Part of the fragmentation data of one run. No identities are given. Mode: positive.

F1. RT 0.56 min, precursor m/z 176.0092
large, 15-100%: 95.009, 86.005, 116.005, 146.007, 125.012, 77.000, 104.016
small, 0-15%: 72.989, 86.993, 117.001, 106.999, 115.155, 77.995, 138.975, 86.094, 94.977, 116.968, 107.986

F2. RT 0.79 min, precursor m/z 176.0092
large, 15-100%: 95.009, 86.003, 116.005, 104.014, 95.999, 146.008
small, 0-15%: 94.978, 137.003, 120.003, 124.996, 102.953, 76.998, 88.001

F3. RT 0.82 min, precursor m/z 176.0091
large, 15-100%: 95.009, 86.002, 116.005, 146.007, 104.014, 86.997
small, 0-15%: 76.997, 126.013, 97.004, 100.981, 115.985, 96.010, 87.995, 137.003, 85.980, 88.951

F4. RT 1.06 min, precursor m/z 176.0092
large, 15-100%: 95.010, 86.003, 104.014
small, 0-15%: 76.998, 116.998, 86.992, 95.999, 116.005, 105.011, 97.004, 106.997, 102.950, 85.971, 146.014, 74.978, 100.982

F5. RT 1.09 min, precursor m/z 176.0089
large, 15-100%: 95.009, 104.015, 86.005, 116.007, 95.999
small, 0-15%: 146.009, 87.001, 77.987, 97.996, 86.989, 105.016, 77.000, 102.957, 145.979, 129.006, 109.986, 88.000, 91.977

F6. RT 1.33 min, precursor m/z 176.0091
large, 15-100%: 95.009, 86.003, 116.005, 104.011
small, 0-15%: 76.998, 146.009, 77.997, 86.992, 137.004, 95.999, 107.005, 97.007, 105.006, 102.943, 97.996, 137.935, 157.969, 94.921

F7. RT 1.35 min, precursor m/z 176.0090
large, 15-100%: 95.009, 86.003, 104.015, 146.008, 116.004
small, 0-15%: 86.995, 125.012, 100.987, 77.000, 95.997, 78.993, 87.034, 93.056, 129.008, 120.964, 147.002, 117.002, 156.976

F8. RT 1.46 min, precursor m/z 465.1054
large, 15-100%: 225.040, 210.016
small, 0-15%: 226.041, 211.020, 387.096, 165.018

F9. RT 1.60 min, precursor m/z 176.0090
large, 15-100%: 95.009, 116.004, 104.013, 146.011, 76.996, 96.002, 86.002, 125.011, 77.982
small, 0-15%: 86.994, 105.862, 118.946, 79.020, 79.941, 74.976

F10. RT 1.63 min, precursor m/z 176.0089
large, 15-100%: 95.008, 86.004, 146.008, 95.999
small, 0-15%: 86.999, 104.015, 116.005, 125.006, 108.994, 116.996, 85.983, 106.999, 96.995, 104.000, 76.998, 86.074, 118.981, 102.936

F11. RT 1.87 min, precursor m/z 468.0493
large, 15-100%: 264.022, 246.011, 330.033, 204.019, 186.007, 167.997, 222.029, 312.023, 149.986, 228.000, 348.042
small, 0-15%: 270.028, 331.032, 390.043, 288.041, 187.011, 282.032, 349.043

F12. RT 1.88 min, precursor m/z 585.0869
large, 15-100%: 264.021, 330.031, 204.019, 186.006, 447.073, 167.997, 222.029, 246.012, 228.000, 149.985, 312.021, 429.060, 270.028, 252.017, 348.042, 288.041
small, 0-15%: 331.030, 282.027

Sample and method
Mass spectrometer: Maxis II HD Bruker q-TOF
This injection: run type: standard; material: methyl 2-(9,10a-dihydroxy-4a-methoxy-1-methyl-5,10-dioxo-3,4-dihydro-1H-benzo[g]isochromen-3-yl)acetate
Dataset: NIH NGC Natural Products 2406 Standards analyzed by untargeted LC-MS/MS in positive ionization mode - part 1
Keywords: Natural Products, NIH, Standards, Spectral libraries, Pure compounds
